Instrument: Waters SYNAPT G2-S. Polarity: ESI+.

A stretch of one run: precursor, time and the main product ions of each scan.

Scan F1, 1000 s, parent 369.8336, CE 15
179.8403,2335; 187.8319,3870; 196.8832,4380; 215.9382,3503; 218.9093,2627; 227.7887,1898; 244.7917,10000; 247.8345,2700; 248.8263,2520; 249.8330,6440; 253.8481,2117; 260.2451,2847; 270.2870,3796; 277.8261,5107; 280.7811,2700; 292.7974,2920; 294.0560,2043; 307.3795,2190; 311.8340,2043; 339.9629,2190; 341.9601,2408; 360.9091,2554

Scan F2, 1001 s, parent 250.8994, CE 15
104.9313,2161; 129.9220,1398; 132.9048,2803; 132.9416,1027; 133.9112,1157; 135.0100,1135; 138.8903,1296; 138.9198,2485; 139.8633,1989; 149.9076,10000; 150.9147,2700; 150.9725,972; 152.9105,2269; 154.0905,2377; 161.1080,1405; 167.9177,3501; 169.8744,2646; 177.0552,1296; 178.9056,1243; 187.8336,3025; 187.9661,1188; 235.2209,1243

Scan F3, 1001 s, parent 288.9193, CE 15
108.0795,4827; 112.9232,10000; 118.9008,5688; 127.8658,8623; 128.8732,8276; 132.9080,3943; 136.9270,4827; 144.8671,6377; 151.8249,4138; 156.8647,4656; 160.8752,7588; 171.8592,3765; 173.8622,3833; 173.8699,6396; 182.9014,4138; 193.8710,3909; 198.8746,3794; 210.8809,7241; 211.8647,6377; 227.9375,3965; 250.8374,5688; 272.1146,7588

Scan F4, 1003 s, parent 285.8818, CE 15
116.9341,4783; 144.8650,2457; 144.8694,2461; 167.0597,3826; 168.8697,2783; 168.9124,4521; 172.8598,5513; 206.8620,3652; 209.8744,10000; 210.8702,1913; 210.8783,4783; 212.8747,3914; 214.8774,2261; 220.8787,2435; 227.8414,1913; 227.8680,2435; 227.8856,5303; 240.8791,4087; 248.9074,3826; 253.8267,3130; 266.8871,2435; 280.2905,2435

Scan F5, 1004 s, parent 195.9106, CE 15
120.9524,2793; 128.6411,5366; 138.8914,2073; 148.5208,10000; 158.9185,3157

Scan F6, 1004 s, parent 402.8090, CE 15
113.0818,4756; 134.0624,2927; 157.0998,3049; 192.8628,3538; 228.7926,5366; 233.7849,3779; 241.7964,3779; 244.8115,10000; 256.8468,3171; 280.8195,4390; 290.7655,7803; 295.8060,4146; 296.8095,3049; 302.7742,3538; 306.7679,3779; 313.8129,5977; 318.7890,5244; 323.8105,4268; 337.7819,3293; 340.8028,3779; 371.1551,4512; 389.2837,3049

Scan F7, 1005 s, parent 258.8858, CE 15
113.8699,4272; 113.9081,10000; 120.9548,5850; 127.8673,4131; 130.8999,4565; 130.9132,5000; 132.9036,4348; 143.0650,4131; 179.1201,4343; 180.9235,3914; 181.8610,5220; 183.8244,5869; 189.8668,4348; 190.9472,4348; 198.8788,4565; 200.9218,7666; 200.9295,5713; 203.8274,5869; 207.8761,5435; 219.8587,7173; 234.1459,9780; 251.8445,8042

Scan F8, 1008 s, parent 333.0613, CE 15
128.8728,3679; 140.9185,8623; 176.0786,4827; 179.9050,3218; 188.8384,3333; 192.8799,6553; 198.8654,5864; 204.8306,5400; 205.8352,6323; 218.8402,3440; 233.8323,5747; 235.8512,3679; 236.8221,3333; 249.8348,8311; 250.8244,3909; 250.8449,10000; 253.8608,4827; 255.8531,5171; 264.8238,3333; 269.8372,3218; 293.1160,3447; 316.2724,4023

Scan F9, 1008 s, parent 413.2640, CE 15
172.8590,4045; 205.8343,6147; 213.8549,3315; 222.8427,2939; 222.8504,3521; 239.2939,3074; 248.8332,3894; 250.8333,3235; 253.8712,4045; 256.8502,4028; 261.7763,3428; 262.7701,2913; 262.8558,4692; 265.8089,10000; 269.8494,3074; 272.7914,3479; 278.7719,3315; 295.7763,4934; 302.1406,3074; 319.8583,4934; 334.7908,3101; 355.8053,6797

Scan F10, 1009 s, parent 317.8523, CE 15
115.9155,6807; 126.9109,5317; 128.8704,5317; 142.8884,6992; 156.8878,4680; 169.8618,5317; 172.8677,3831; 189.8500,8511; 190.8814,4255; 206.0517,4893; 206.8211,5107; 210.8382,6807; 214.8868,5317; 216.8786,7661; 217.8224,9150; 217.8649,8296; 252.2624,10000; 255.8740,4443; 268.8473,4893; 283.1076,5107; 283.9694,4043; 288.8057,6807

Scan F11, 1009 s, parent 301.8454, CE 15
126.8737,2456; 127.8677,4824; 128.8702,1995; 128.8747,3005; 129.8798,4648; 135.9441,2544; 138.8749,2192; 143.8640,2720; 144.8669,6143; 155.8833,2018; 170.8655,4385; 172.8625,10000; 193.8307,2632; 204.8347,5000; 204.8644,3772; 214.8271,4473; 222.8414,3684; 223.8279,2625; 224.8409,2896; 241.8770,2368; 245.8508,3948; 256.8832,2632

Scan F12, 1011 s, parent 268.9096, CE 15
112.9017,2822; 127.8866,9316; 132.9007,4895; 140.9093,2944; 150.9155,3000; 168.9237,3315; 171.8570,9570; 171.8617,6694; 178.9416,3127; 182.9372,2942; 186.8746,4580; 189.1642,4417; 189.8664,8843; 198.9300,8213; 202.8492,2686; 205.9062,2686; 206.8369,4263; 209.8710,8525; 209.8778,10000; 211.8786,5210; 212.8716,3000; 232.9064,5684

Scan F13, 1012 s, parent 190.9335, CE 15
107.0510,7427; 114.8029,6284; 132.9048,10000; 150.9147,9141

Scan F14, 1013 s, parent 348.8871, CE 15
136.0612,798; 204.8328,10000; 205.8291,550; 205.8352,623; 206.8297,570; 220.8300,728; 222.8421,875; 222.8481,649; 248.8214,490; 249.8319,869; 266.8331,2474; 266.8397,579; 284.8457,480; 293.8172,416

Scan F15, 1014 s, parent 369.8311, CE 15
111.1402,3555; 128.0752,3223; 206.8291,3667; 212.8009,3223; 213.7918,3223; 221.8994,3110; 226.8100,4426; 238.8910,3777; 240.2347,4221; 248.8242,6890; 249.8497,4443; 259.8570,4556; 264.8456,6113; 266.8326,10000; 282.7943,3223; 284.8423,3333; 287.8474,3748; 292.8165,4443; 308.8061,3223; 312.8033,3999; 313.8359,3274; 329.7962,3889

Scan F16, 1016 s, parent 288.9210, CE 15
105.0716,10000; 111.9031,2573; 115.0080,2922; 120.9524,2472; 127.8648,3708; 129.8824,5620; 129.9040,2472; 138.9161,3372; 147.0343,3821; 156.8916,2810; 160.0307,3696; 161.0995,2698; 171.8678,3708; 171.8751,3372; 173.8677,3135; 174.9011,2810; 184.8806,2922; 194.8728,6934; 194.9110,2698; 201.8959,5957; 216.0237,3035; 217.8829,3596

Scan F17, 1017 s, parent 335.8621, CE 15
129.0069,4207; 132.9056,2139; 155.9185,2167; 169.8680,3250; 171.8569,6294; 171.8617,3328; 187.8321,3186; 189.8461,2295; 189.8687,10000; 191.9385,2422; 201.8874,2932; 204.8329,1976; 206.8997,2742; 217.8655,3633; 233.8414,5200; 234.8701,4207; 234.8981,2612; 249.8311,5225; 253.3102,2932; 253.8454,2422; 261.8589,2869; 317.8571,2295

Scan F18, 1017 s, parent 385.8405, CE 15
168.8676,4856; 178.9009,4143; 202.0755,4429; 209.8380,3999; 214.8295,3999; 226.8826,3857; 228.8553,4856; 243.8599,3857; 249.8275,7397; 254.8392,5000; 266.8198,4856; 271.8219,4570; 277.8311,3857; 279.8391,6533; 281.7978,10000; 299.7552,4143; 301.8474,5713; 316.8053,5713; 330.8130,5000; 339.8295,5859; 342.0834,5859; 369.8265,4856

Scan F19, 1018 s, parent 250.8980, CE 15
132.9057,7017; 133.9106,7192; 134.0852,3157; 149.9070,10000; 150.9090,5439; 151.9218,6143; 167.9223,4561; 172.8624,2632; 173.8620,4036; 178.9113,2983; 190.9365,4036; 199.8224,2632; 218.8856,3157; 236.1196,5967

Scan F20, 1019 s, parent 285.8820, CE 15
125.8711,2236; 128.8724,3252; 132.9043,1350; 139.8862,1097; 157.8997,1055; 158.2052,1561; 162.9034,1434; 186.8761,1477; 187.8529,1055; 208.8291,1182; 209.8746,10000; 210.8734,1561; 212.8682,1387; 212.8741,1230; 213.8707,1561; 213.9023,1477; 215.0942,1899; 227.8785,1148; 227.8844,1510; 230.8362,1139; 250.8230,1224; 251.3113,1434

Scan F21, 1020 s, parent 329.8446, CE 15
135.0016,3188; 140.9149,4060; 168.8669,3188; 188.8758,2500; 191.8250,4482; 193.1618,3362; 195.8828,4475; 197.2537,2500; 205.9922,3362; 211.8410,3018; 215.8648,3965; 217.8399,4517; 217.8452,2551; 230.8234,2844; 232.8238,2688; 232.8306,4880; 243.8726,2759; 244.8197,4741; 249.8302,9209; 250.8398,10000; 280.8817,3018; 292.8603,3103

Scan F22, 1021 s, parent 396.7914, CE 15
135.0521,5928; 186.9059,9443; 188.8625,5000; 233.8983,5371; 243.8706,8887; 245.7988,5981; 248.8263,4814; 259.8577,5186; 271.2968,6113; 271.7800,6113; 273.8008,5742; 278.8288,4814; 279.8035,6294; 289.8251,4814; 305.8016,4814; 306.7986,5186; 333.7784,8887; 335.7912,10000; 351.8283,5742; 353.1606,5742; 354.8053,7222; 363.8200,5557

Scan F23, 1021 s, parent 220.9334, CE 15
142.3507,9712; 149.0532,10000; 174.7146,3999; 181.5914,8286; 192.0019,5142

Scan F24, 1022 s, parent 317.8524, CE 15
107.9095,4468; 130.0660,4255; 133.1707,6172; 138.9153,7446; 156.8956,5532; 165.9202,5957; 173.8511,4255; 175.8544,4043; 180.9195,4468; 188.8596,4255; 194.8515,4255; 198.9301,5317; 215.8361,5107; 223.8699,4043; 232.1972,4043; 232.8292,4043; 236.8663,6172; 259.0934,5107; 260.8166,4255; 266.8618,10000; 272.8722,7661; 301.3100,8296

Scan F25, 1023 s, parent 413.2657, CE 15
141.0693,3396; 149.1290,4905; 207.8281,3962; 224.1322,3962; 231.9069,3113; 249.8384,3962; 256.8538,3774; 258.9175,3020; 265.8085,3491; 267.8050,10000; 267.8479,3020; 276.7567,7515; 288.7813,3491; 289.7661,3113; 294.1881,3208; 300.8383,4246; 327.8037,9243; 352.8070,3491; 355.7964,5000; 357.8440,4622; 396.7588,4246; 413.2624,3301

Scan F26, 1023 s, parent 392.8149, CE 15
112.8995,3748; 149.0233,5322; 154.8941,5454; 156.8895,5586; 174.9027,4285; 186.8492,5195; 195.8569,3506; 200.8918,5322; 221.1550,5454; 226.8013,7920; 228.7925,4285; 232.8351,3767; 248.8229,3894; 258.8295,6235; 260.7910,4290; 290.8007,3376; 302.8186,6753; 304.8008,10000; 304.8127,3767; 310.8193,6494; 314.3112,5713; 331.9827,8960

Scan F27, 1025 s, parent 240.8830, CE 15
102.0901,8999; 127.0070,6665; 201.1682,7666; 202.8393,10000; 203.8274,7334; 226.0930,7334

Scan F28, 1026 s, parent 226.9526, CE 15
149.9051,10000; 150.9037,4285; 169.9240,4285; 172.7428,3674; 188.2965,3062

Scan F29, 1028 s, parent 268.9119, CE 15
117.0000,3660; 141.8734,3901; 153.8840,5366; 154.8941,6289; 156.8848,3416; 162.8814,3901; 180.8695,4146; 182.9397,10000; 193.0784,3416; 199.8728,8047; 199.9888,6831; 201.8627,4634; 211.8781,4146; 224.9128,3660; 228.0128,9023; 233.8617,6831

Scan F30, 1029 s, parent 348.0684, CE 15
136.0625,3391; 156.8892,825; 183.8189,509; 202.8409,659; 204.8330,10000; 205.2226,547; 205.8362,919; 206.8331,1180; 222.8389,916; 222.8461,1121; 230.8335,683; 238.8378,758; 248.8263,1056; 249.8389,971; 264.8387,969; 266.8282,685; 266.8380,1166; 267.8403,1194; 267.8484,525; 269.7547,708; 313.8137,529; 341.3472,559

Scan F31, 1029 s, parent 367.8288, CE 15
132.9070,4634; 136.0650,6240; 177.8720,5171; 184.0156,6240; 204.8301,8682; 206.9092,5884; 222.8434,8379; 227.7931,6240; 230.8302,10000; 244.7937,5347; 247.8435,4099; 250.9717,7485; 252.2947,7310; 260.8402,5347; 264.8028,6240; 270.8504,4277; 272.3317,6416; 285.8551,6953; 289.7470,9448; 309.7939,7485; 327.9605,5527; 352.8156,4634

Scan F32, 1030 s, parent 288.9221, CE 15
112.8754,3845; 128.8727,2922; 128.8952,4277; 134.9060,2922; 138.9136,6001; 144.8706,4583; 167.8669,6460; 168.9248,6152; 170.8671,5693; 172.8606,3691; 185.8748,4307; 194.8743,3538; 199.8581,7998; 211.8969,3538; 212.8441,4307; 214.8880,3999; 220.9236,2922; 222.1284,3076; 228.8842,3809; 229.8722,10000; 250.9165,3684; 271.7867,4307

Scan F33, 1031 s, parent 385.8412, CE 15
128.8699,4338; 146.9633,10000; 157.8980,3613; 164.8736,4578; 232.8644,4578; 246.8251,4216; 248.8252,4097; 251.8382,6265; 252.9091,3613; 256.8545,8071; 262.8063,4216; 264.7928,4216; 272.8554,3723; 275.9743,4939; 281.8570,5664; 286.7951,3613; 290.8734,3494; 298.1043,3494; 300.8143,6387; 303.7609,3613; 341.8429,4578; 344.8101,4216

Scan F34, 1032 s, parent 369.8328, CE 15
109.9808,5762; 117.0727,5254; 137.9301,7290; 152.0135,3728; 171.8650,4065; 188.8593,3728; 191.8709,4067; 199.1211,3560; 234.8320,7119; 236.0728,5762; 238.8749,9492; 248.9988,3899; 256.8481,6475; 266.9979,4746; 268.8238,10000; 286.6970,4746; 289.7994,4915; 293.8246,7773; 298.8168,5933; 309.1766,3560; 327.7514,8643; 332.7518,4746

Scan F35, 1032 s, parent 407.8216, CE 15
155.0105,7500; 156.8856,4167; 160.8779,4443; 172.8608,4028; 174.0353,7222; 234.8374,4028; 245.8224,5693; 249.8433,5415; 260.8335,7637; 264.8025,8960; 277.8358,6807; 282.8062,8335; 282.8153,8057; 298.8053,10000; 302.7964,7363; 316.8092,4167; 326.7951,4690; 327.7989,5557; 349.7548,4224; 349.7658,4109; 366.0486,5557; 370.1561,5415

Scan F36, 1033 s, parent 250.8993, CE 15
133.9137,9229; 134.9096,4102; 149.9057,5640; 165.9890,10000; 187.8311,7949; 201.9424,4102; 213.1147,3845; 216.8854,6665

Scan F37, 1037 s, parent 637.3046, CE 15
162.9441,5581; 345.2838,5801; 349.7567,6802; 357.7847,5601; 360.7648,5200; 398.2623,6802; 402.0908,6602; 438.2752,6401; 438.7566,5801; 452.2177,7998; 463.6564,8799; 469.6569,5400; 484.7722,5601; 490.7311,5884; 490.7429,7383; 516.7234,7002; 528.6352,9399; 531.6710,5601; 551.1201,5400; 560.6943,7202; 562.2079,6602; 625.8873,10000

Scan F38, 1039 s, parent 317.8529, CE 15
126.8776,6123; 134.0196,3877; 142.8880,10000; 144.1793,4285; 149.9098,5918; 153.0894,8979; 172.8693,6733; 178.9115,4897; 196.1961,8569; 209.8733,4285; 216.8140,3877; 230.9323,4082; 234.8420,4490; 242.2613,6938; 253.8487,5308; 254.8419,4897; 255.8494,4490; 257.8951,7349; 260.8470,5103; 260.8852,9795; 265.8366,4897; 284.8005,6528

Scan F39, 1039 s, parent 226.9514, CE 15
164.8762,4666; 166.9316,7002; 168.9157,10000

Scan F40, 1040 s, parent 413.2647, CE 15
129.8793,2089; 188.9778,10000; 192.2124,1422; 194.8820,1555; 208.8439,1466; 233.8416,1555; 246.8577,1466; 248.8304,3555; 263.8083,2489; 265.8083,1818; 267.7986,2045; 281.1034,1733; 286.7895,1511; 299.8311,1422; 308.7977,1956; 319.7964,3733; 320.1335,2000; 355.8026,3777; 356.8025,1564; 380.7759,1733; 408.6752,1511; 409.3809,1644

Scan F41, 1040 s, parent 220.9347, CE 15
120.9533,6787; 133.9018,8569; 151.9219,10000; 166.0697,6787

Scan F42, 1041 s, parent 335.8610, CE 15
132.9053,6621; 140.9145,3616; 143.9243,4546; 152.9975,3896; 171.8575,3591; 171.8632,5762; 188.8367,3533; 205.8382,3401; 217.8655,5845; 224.9050,3896; 233.8573,5586; 235.8263,5454; 236.8355,4026; 245.8360,3896; 249.8282,6885; 250.8507,3896; 257.8180,3635; 259.8539,10000; 261.3062,3767; 278.8275,5063; 279.8701,6050; 280.8286,3376

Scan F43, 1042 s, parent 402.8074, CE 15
122.9510,6094; 148.9651,4688; 165.1949,5781; 214.8688,4375; 230.8490,5469; 230.9563,10000; 239.9129,4219; 250.7893,6875; 252.8400,4688; 253.7779,4688; 264.8001,8281; 269.8087,4219; 289.7881,5312; 296.8207,5469; 310.8183,4219; 320.7549,5156; 339.7971,5000; 343.8055,4375; 357.8057,9062; 363.2391,4844; 365.8340,4531; 367.9721,6094

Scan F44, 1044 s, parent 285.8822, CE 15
112.8763,1296; 128.8692,1296; 143.1754,1945; 151.8708,2222; 171.8529,2314; 192.8659,1852; 194.0226,1481; 198.9486,1666; 203.8718,2037; 207.8597,2407; 209.8654,1531; 209.8761,10000; 210.8765,3054; 212.8708,6895; 213.8608,1666; 227.2283,1666; 229.8683,2710; 229.8787,5879; 232.8735,3796; 240.8871,2407; 250.9006,1389; 270.9802,3333

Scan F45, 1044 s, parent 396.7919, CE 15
188.8643,7246; 216.8413,5859; 242.8791,4009; 243.7910,4165; 243.8794,4780; 244.7975,4780; 245.8053,4319; 249.8375,4473; 260.7919,8931; 261.8011,4009; 266.8836,4009; 267.9486,4009; 274.7707,4009; 278.7993,5088; 290.8046,4165; 313.8326,3855; 315.8179,4473; 333.7808,6333; 333.8170,10000; 334.7943,7866; 345.8023,4473; 379.7995,4626

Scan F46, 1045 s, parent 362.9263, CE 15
128.0009,6167; 143.8641,3499; 152.0573,3667; 206.8367,3999; 218.8565,4500; 221.8281,5332; 230.1964,5000; 233.8563,5166; 249.8341,3501; 259.7596,4834; 261.2933,4333; 268.7748,4500; 273.9169,5835; 279.2998,8999; 280.8488,4834; 299.1792,4834; 299.8369,5332; 319.8625,3667; 321.7984,5835; 323.9440,10000; 341.9136,4834; 346.7702,4333

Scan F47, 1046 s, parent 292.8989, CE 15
141.9008,3674; 142.8738,3469; 150.9146,3877; 158.9240,4082; 162.8256,3674; 169.0504,4897; 172.8635,5508; 174.8798,7754; 178.2294,4695; 178.9300,6528; 188.8373,3469; 191.8428,4490; 191.8988,5308; 206.9041,10000; 209.8774,4695; 217.8671,4897; 227.8844,5713; 232.8309,4285; 232.8508,5103; 250.8404,5918; 256.9600,5713; 276.1310,4490

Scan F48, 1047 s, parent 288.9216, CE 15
111.8707,2354; 131.9101,3018; 134.8925,4304; 134.9445,2405; 147.0996,2405; 172.8639,10000; 188.8335,5444; 208.8311,2786; 210.8741,6074; 212.8746,2583; 212.8808,4436; 214.8388,2659; 219.0732,2888; 221.1062,5947; 224.9147,2532; 228.8851,2279; 231.8247,2659; 232.8329,2659; 250.8190,2659; 251.8376,3037; 272.8867,2279; 278.1067,3923

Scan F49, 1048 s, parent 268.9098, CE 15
140.9130,4912; 140.9612,4395; 162.8567,3877; 174.9025,4136; 188.8848,8789; 189.8698,3618; 190.8515,4912; 192.8794,4912; 194.9796,5146; 206.8947,10000; 206.8986,5449; 210.8823,3877; 211.8691,4395; 211.8839,5688; 213.1627,3877; 238.0735,4136; 252.9493,4653

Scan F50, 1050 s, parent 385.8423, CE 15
124.0032,3923; 136.0640,4924; 142.0329,3545; 144.8672,3396; 184.8264,4050; 198.8531,4683; 217.8844,3672; 232.9144,3796; 253.0919,3672; 253.8882,4558; 274.2812,3291; 277.8319,10000; 286.7884,5474; 297.8385,4937; 301.8448,3291; 303.7899,3418; 303.8482,7847; 304.7246,6582; 310.8199,3164; 323.8281,4937; 324.8339,4050; 325.0840,8101

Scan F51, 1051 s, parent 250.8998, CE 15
121.9939,3147; 132.9012,4260; 133.9119,3333; 144.9307,2778; 149.9043,2593; 150.9117,10000; 152.8283,2964; 152.9023,3889; 166.9223,4814; 167.9139,4814; 172.9196,2593; 175.0673,3333; 187.0741,4075; 208.8678,4260; 221.7517,3333; 228.7422,5000; 230.9012,4443

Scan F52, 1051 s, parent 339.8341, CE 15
171.8564,6743; 171.8635,10000; 187.1086,4304; 187.8273,4304; 187.8349,5088; 189.8663,5386; 191.8459,4109; 191.8550,5283; 191.8853,6455; 192.8377,4109; 204.8335,7041; 206.8996,6064; 217.8690,9976; 221.8373,4890; 225.2756,4109; 234.8373,5674; 234.8700,7627; 249.8275,8657; 252.8692,4109; 256.8483,5088; 265.8394,4695; 307.8600,4890

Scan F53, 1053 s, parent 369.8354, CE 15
106.0548,4568; 137.0242,4321; 144.9250,3083; 178.9036,3196; 187.8296,3086; 191.8511,10000; 192.8567,3210; 210.8881,4075; 212.7958,3086; 225.0785,3210; 240.8618,2715; 244.7851,2839; 245.0885,3704; 248.8330,7529; 259.0722,2839; 259.8636,2964; 279.8515,3210; 287.8378,6665; 293.8219,4443; 295.0653,5186; 337.7940,3210; 360.7415,4814

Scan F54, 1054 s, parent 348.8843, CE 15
136.0624,5552; 204.1367,1360; 204.8327,10000; 204.8393,5098; 205.8350,2644; 212.8888,1436; 222.8457,5952; 227.7875,1473; 240.8516,1302; 250.8421,2002; 266.8308,2024; 266.8361,3372; 267.8324,2115; 270.8657,1511; 271.8081,1436; 273.8533,1511; 284.8380,2218; 287.8604,1398; 292.8312,1360; 307.8547,1510; 309.7995,1473; 334.3524,1587

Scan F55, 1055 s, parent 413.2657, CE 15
135.0029,2546; 204.8376,5562; 230.8317,3518; 231.9156,2000; 238.8736,1862; 249.8369,3171; 251.8098,2207; 260.7635,1998; 260.7715,3037; 261.7663,3774; 261.7739,1864; 261.7810,1821; 264.7812,3035; 265.8091,3518; 267.8016,10000; 284.8209,2483; 293.1490,2207; 293.7787,2207; 305.7812,2759; 337.7628,2207; 373.7922,4207; 373.8099,2620

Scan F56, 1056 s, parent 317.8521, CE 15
110.9770,3389; 136.0642,5254; 142.8862,3560; 172.8759,3560; 184.8893,10000; 186.8781,3220; 198.8314,3728; 202.8925,3389; 213.8864,3899; 215.8239,8306; 217.8274,2881; 236.8121,2866; 237.8320,4067; 237.8393,3220; 241.8701,4407; 247.0794,3220; 257.8776,4746; 261.8730,4067; 262.8589,6104; 277.8384,2881; 281.7128,3899; 282.7592,3389

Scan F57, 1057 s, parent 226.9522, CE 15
112.8972,8462; 151.9129,10000; 211.1399,4102

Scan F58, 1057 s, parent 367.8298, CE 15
132.1034,7778; 172.9350,8667; 175.8192,7998; 187.8289,4888; 202.9016,10000; 203.8630,5776; 204.8644,7319; 205.8316,5332; 220.8358,5557; 228.8528,6665; 235.8426,7334; 248.8504,6221; 257.0956,7334; 262.7997,5557; 277.8143,6279; 287.8490,6445; 289.8404,9331; 299.8212,7109; 309.7956,5332; 324.8403,5557; 333.8489,5112; 351.7914,6177

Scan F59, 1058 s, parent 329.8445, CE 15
132.9005,3130; 135.0013,4197; 138.1367,3555; 140.9162,5332; 159.9229,2489; 204.8436,3201; 214.9219,2773; 217.8420,10000; 232.8240,3586; 232.8294,3027; 237.9523,4338; 240.8756,6606; 249.8239,2128; 249.8324,5522; 253.8329,2205; 265.8341,2275; 266.8442,3201; 269.8375,4736; 289.8439,2418; 295.9403,2844; 297.8345,2134; 314.8402,2489

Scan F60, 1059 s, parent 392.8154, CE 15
156.8899,9893; 166.0964,3831; 186.9164,3286; 188.8642,3403; 202.8948,3511; 203.8057,6807; 213.8321,3831; 217.8714,3086; 244.7639,3831; 256.2964,3936; 257.8206,5000; 260.7921,10000; 260.8472,3723; 268.2563,4148; 275.9977,4788; 287.8335,4680; 302.8189,4363; 311.8339,3723; 320.8560,3660; 323.7673,4680; 373.8142,5107; 375.8230,3618
